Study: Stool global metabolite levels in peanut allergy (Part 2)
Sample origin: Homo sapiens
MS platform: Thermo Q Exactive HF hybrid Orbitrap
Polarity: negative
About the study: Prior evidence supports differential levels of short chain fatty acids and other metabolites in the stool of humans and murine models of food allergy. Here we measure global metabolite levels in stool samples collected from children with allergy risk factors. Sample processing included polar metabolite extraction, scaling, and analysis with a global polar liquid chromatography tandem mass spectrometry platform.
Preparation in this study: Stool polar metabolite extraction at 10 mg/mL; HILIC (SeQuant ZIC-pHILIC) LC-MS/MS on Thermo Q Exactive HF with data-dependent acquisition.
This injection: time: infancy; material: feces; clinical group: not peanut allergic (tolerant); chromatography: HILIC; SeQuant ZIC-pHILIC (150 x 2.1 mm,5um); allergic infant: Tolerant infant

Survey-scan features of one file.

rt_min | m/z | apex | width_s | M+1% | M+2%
2.76 | 107.0353 | 5.8e4 | 19 | - | -
2.76 | 281.1314 | 5.4e4 | 36 | - | -
2.76 | 294.1221 | 4.0e4 | 9 | - | -
2.79 | 301.6271 | 2.0e5 | 14 | 30 | -
2.79 | 541.3208 | 1.4e5 | 17 | 31 | -
2.79 | 373.1687 | 1.3e5 | 14 | 18 | -
2.79 | 301.1298 | 1.0e5 | 15 | - | -
2.79 | 183.0105 | 6.1e4 | 16 | - | -
2.79 | 387.1845 | 4.6e4 | 16 | - | -
2.79 | 311.2702 | 4.3e4 | 10 | - | -
2.81 | 497.2582 | 1.3e5 | 15 | 32 | -
2.81 | 300.6419 | 7.9e4 | 14 | - | -
2.81 | 321.1743 | 6.0e4 | 13 | - | -
2.81 | 295.1296 | 4.5e4 | 15 | - | -
2.81 | 302.1194 | 4.3e4 | 11 | - | -
2.81 | 293.6115 | 4.2e4 | 14 | - | -
2.84 | 283.1374 | 1.8e5 | 12 | - | -
2.84 | 499.3102 | 1.7e5 | 15 | 35 | -
2.84 | 309.1532 | 1.3e5 | 12 | - | -
2.84 | 317.1427 | 1.1e5 | 16 | - | -
2.84 | 305.2487 | 9.8e4 | 18 | - | -
2.84 | 277.2173 | 9.5e4 | 15 | - | -
2.84 | 557.3157 | 9.2e4 | 19 | 29 | -
2.84 | 323.1687 | 8.4e4 | 13 | - | -
2.84 | 289.1298 | 8.0e4 | 16 | - | -
2.84 | 309.1276 | 8.0e4 | 13 | - | -
2.84 | 537.3257 | 7.3e4 | 13 | - | -
2.84 | 539.3048 | 7.1e4 | 18 | - | -
2.84 | 359.1532 | 6.9e4 | 11 | - | -
2.84 | 310.1351 | 6.5e4 | 19 | 39 | -
2.84 | 495.2784 | 6.5e4 | 16 | - | -
2.84 | 527.3052 | 6.4e4 | 20 | - | -
2.84 | 509.2577 | 6.2e4 | 20 | - | -
2.84 | 475.3427 | 6.0e4 | 13 | - | -
2.84 | 75.0440 | 5.7e4 | 21 | - | -
2.84 | 123.9013 | 5.6e4 | 40 | - | -
2.86 | 483.2422 | 2.1e5 | 13 | 27 | -
2.86 | 555.3000 | 1.6e5 | 18 | 28 | -
2.86 | 309.1455 | 1.4e5 | 11 | 27 | -
2.86 | 253.2173 | 1.3e5 | 17 | - | -
2.86 | 295.1373 | 1.1e5 | 12 | - | -
2.86 | 314.1193 | 8.4e4 | 15 | 42 | -
2.86 | 242.1153 | 8.2e4 | 13 | - | -
2.86 | 126.0164 | 8.2e4 | 18 | - | -
2.86 | 309.1356 | 6.3e4 | 13 | - | -
2.86 | 569.3153 | 5.8e4 | 25 | - | -
2.86 | 555.3362 | 5.3e4 | 18 | - | -
2.86 | 367.1582 | 4.8e4 | 15 | - | -
2.86 | 303.1274 | 4.5e4 | 12 | - | -
2.86 | 447.1347 | 4.2e4 | 9 | - | -
2.86 | 237.1241 | 4.1e4 | 176 | - | -
2.86 | 249.1231 | 4.1e4 | 12 | - | -
2.86 | 573.3100 | 4.0e4 | 12 | - | -
2.89 | 296.1195 | 2.0e5 | 18 | - | -
2.89 | 303.1089 | 1.5e5 | 19 | 35 | -
2.89 | 511.2734 | 1.4e5 | 19 | 34 | -
2.89 | 227.2013 | 1.2e5 | 14 | - | -
2.89 | 553.3206 | 1.0e5 | 21 | 29 | -
2.89 | 527.2685 | 1.0e5 | 17 | - | -
2.89 | 293.2120 | 9.4e4 | 18 | - | -
2.89 | 374.2450 | 8.8e4 | 16 | - | -
2.89 | 535.3099 | 8.7e4 | 18 | 40 | -
2.89 | 324.1324 | 8.3e4 | 34 | - | -
2.89 | 547.3291 | 7.6e4 | 17 | - | -
2.89 | 293.2488 | 6.6e4 | 19 | - | -
2.89 | 513.2532 | 5.6e4 | 16 | - | -
2.89 | 347.1864 | 5.5e4 | 13 | - | -
2.89 | 322.1166 | 5.0e4 | 22 | - | -
2.89 | 311.0712 | 4.5e4 | 13 | - | -
2.89 | 611.2892 | 4.4e4 | 13 | - | -
2.89 | 269.6284 | 3.8e4 | 10 | - | -
2.91 | 426.1955 | 1.3e5 | 16 | - | -
2.91 | 491.3384 | 1.1e5 | 16 | 37 | -
2.91 | 317.0668 | 1.0e5 | 15 | - | -
2.91 | 225.1859 | 8.3e4 | 13 | - | -
2.91 | 567.2996 | 7.2e4 | 23 | - | -
2.91 | 525.2530 | 6.4e4 | 19 | - | -
2.91 | 249.1858 | 5.6e4 | 13 | - | -
2.91 | 571.3311 | 5.6e4 | 15 | 37 | -
2.91 | 285.2435 | 5.1e4 | 13 | - | -
2.91 | 246.1276 | 4.9e4 | 16 | - | -
2.91 | 461.3282 | 3.9e4 | 10 | - | -
2.91 | 239.1289 | 3.8e4 | 9 | - | -
2.94 | 287.0958 | 1.7e5 | 13 | - | -
2.94 | 249.1150 | 9.0e4 | 16 | - | -
2.94 | 297.1272 | 8.8e4 | 20 | - | -
2.94 | 266.5880 | 7.0e4 | 13 | - | -
2.94 | 239.0595 | 3.9e4 | 23 | - | -
2.96 | 271.2278 | 1.9e5 | 15 | - | -
2.96 | 226.0497 | 1.8e5 | 11 | 27 | -
2.96 | 239.0851 | 1.6e5 | 13 | - | -
2.96 | 226.1718 | 1.4e5 | 9 | - | -
2.96 | 237.1857 | 1.4e5 | 13 | - | -
2.96 | 507.3327 | 1.3e5 | 19 | 23 | -
2.96 | 253.1808 | 9.8e4 | 19 | - | -
2.96 | 247.1702 | 7.9e4 | 14 | - | -
2.96 | 262.1410 | 4.6e4 | 18 | - | -
2.98 | 274.1409 | 2.0e5 | 16 | 34 | -
2.98 | 213.1856 | 1.9e5 | 13 | - | -
2.98 | 239.1198 | 1.9e5 | 14 | 32 | -
2.98 | 293.1761 | 1.8e5 | 14 | - | -
2.98 | 241.1805 | 1.6e5 | 15 | - | -
2.98 | 529.2838 | 1.5e5 | 18 | 30 | -
2.98 | 385.1656 | 1.1e5 | 11 | - | -
2.98 | 223.1704 | 1.1e5 | 13 | - | -
2.98 | 284.1541 | 1.1e5 | 23 | - | -
2.98 | 442.1902 | 1.0e5 | 12 | - | -
2.98 | 115.0755 | 9.6e4 | 9 | - | -
2.98 | 239.0751 | 9.6e4 | 12 | - | -
2.98 | 257.1305 | 8.9e4 | 13 | - | -
2.98 | 268.1409 | 8.3e4 | 19 | 42 | -
2.98 | 266.1887 | 8.1e4 | 25 | - | -
2.98 | 101.0598 | 8.1e4 | 16 | - | -
2.98 | 323.1244 | 7.0e4 | 28 | - | -
2.98 | 477.3582 | 6.3e4 | 19 | - | -
2.98 | 479.3740 | 6.1e4 | 22 | - | -
2.98 | 227.1810 | 5.7e4 | 6 | - | -
2.98 | 269.2123 | 5.6e4 | 18 | - | -
2.98 | 265.1807 | 4.8e4 | 14 | - | -
2.98 | 515.2696 | 4.7e4 | 9 | - | -
2.98 | 339.2537 | 4.4e4 | 15 | - | -
2.98 | 587.3242 | 3.8e4 | 7 | - | -
3.01 | 261.1495 | 2.3e5 | 12 | - | -
3.01 | 240.1276 | 2.2e5 | 15 | 29 | -
3.01 | 185.1542 | 2.0e5 | 12 | - | -
3.01 | 239.1650 | 1.9e5 | 21 | 28 | -
3.01 | 285.1438 | 1.9e5 | 18 | 28 | -
3.01 | 433.2956 | 1.7e5 | 18 | 28 | -
3.01 | 252.1729 | 1.5e5 | 19 | 35 | -
3.01 | 224.0964 | 1.3e5 | 18 | 42 | -
3.01 | 256.1409 | 1.2e5 | 23 | - | -
3.01 | 265.1080 | 1.2e5 | 14 | - | -
3.01 | 415.2156 | 1.1e5 | 13 | - | -
3.01 | 473.2755 | 1.1e5 | 19 | - | -
3.01 | 383.1540 | 1.0e5 | 9 | - | -
3.01 | 545.3133 | 8.9e4 | 14 | - | -
3.01 | 521.3116 | 8.6e4 | 24 | - | -
3.01 | 331.1914 | 8.6e4 | 20 | - | -
3.01 | 286.0905 | 8.6e4 | 15 | - | -
3.01 | 210.0641 | 8.2e4 | 13 | - | -
3.01 | 537.3067 | 7.9e4 | 23 | - | -
3.01 | 226.5516 | 7.5e4 | 9 | - | -
3.01 | 311.1859 | 7.5e4 | 10 | - | -
3.01 | 276.1384 | 7.3e4 | 28 | - | -
3.01 | 294.6204 | 6.4e4 | 9 | - | -
3.01 | 430.1984 | 6.4e4 | 15 | - | -
3.01 | 515.2320 | 6.1e4 | 13 | - | -
3.01 | 270.1386 | 5.7e4 | 19 | - | -
3.01 | 206.1231 | 5.3e4 | 12 | - | -
3.01 | 197.1541 | 5.0e4 | 13 | - | -
3.01 | 627.2843 | 4.9e4 | 12 | - | -
3.01 | 320.2277 | 4.8e4 | 15 | - | -
3.01 | 269.1486 | 4.7e4 | 16 | - | -
3.01 | 273.1785 | 4.5e4 | 15 | - | -
3.01 | 412.1793 | 4.3e4 | 15 | - | -
3.01 | 232.6136 | 4.1e4 | 15 | - | -
3.01 | 507.3687 | 3.9e4 | 7 | - | -
3.01 | 289.1116 | 3.8e4 | 15 | - | -
3.03 | 349.2384 | 1.5e5 | 15 | - | -
3.03 | 275.1941 | 1.4e5 | 18 | 32 | -
3.03 | 254.6228 | 1.3e5 | 10 | 45 | -
3.03 | 214.1119 | 1.2e5 | 18 | 33 | -
3.03 | 523.3272 | 1.2e5 | 21 | 39 | -
3.03 | 241.5967 | 1.2e5 | 15 | - | -
3.03 | 243.1962 | 1.1e5 | 10 | - | -
3.03 | 354.2396 | 1.1e5 | 10 | - | -
3.03 | 214.0837 | 9.8e4 | 12 | - | -
3.03 | 477.3222 | 7.6e4 | 26 | - | -
3.03 | 505.3539 | 7.4e4 | 22 | - | -
3.03 | 545.2796 | 7.2e4 | 17 | - | -
3.03 | 363.2181 | 6.9e4 | 22 | - | -
3.03 | 285.2070 | 6.1e4 | 18 | - | -
3.03 | 239.5871 | 6.0e4 | 12 | - | -
3.03 | 251.1652 | 5.8e4 | 23 | - | -
3.03 | 519.3327 | 5.8e4 | 22 | - | -
3.03 | 240.1728 | 5.3e4 | 15 | - | -
3.03 | 335.2226 | 5.2e4 | 20 | - | -
3.03 | 303.2331 | 5.1e4 | 21 | - | -
3.03 | 451.2161 | 5.1e4 | 10 | - | -
3.03 | 96.9581 | 4.9e4 | 15 | - | -
3.03 | 571.2946 | 4.9e4 | 19 | - | -
3.03 | 390.2398 | 4.7e4 | 10 | - | -
3.03 | 553.3015 | 4.6e4 | 21 | - | -
3.03 | 256.1309 | 4.4e4 | 18 | - | -
3.03 | 435.2750 | 4.2e4 | 20 | - | -
3.03 | 344.1571 | 3.8e4 | 11 | - | -
3.05 | 298.1449 | 2.4e5 | 17 | - | -
3.05 | 226.1743 | 2.0e5 | 15 | 26 | -
3.05 | 385.1676 | 1.3e5 | 7 | - | -
3.05 | 493.3534 | 1.2e5 | 20 | - | -
3.05 | 187.1334 | 9.6e4 | 13 | - | -
3.05 | 266.6065 | 9.4e4 | 16 | - | -
3.05 | 101.0598 | 8.8e4 | 16 | - | -
3.05 | 261.6802 | 7.8e4 | 29 | - | -
3.05 | 287.2226 | 7.0e4 | 15 | - | -
3.05 | 223.2066 | 6.3e4 | 15 | - | -
3.05 | 98.0238 | 5.2e4 | 24 | - | -
3.05 | 262.1861 | 4.9e4 | 18 | - | -
3.05 | 284.6562 | 3.8e4 | 11 | - | -
3.09 | 317.1757 | 2.2e5 | 13 | - | -
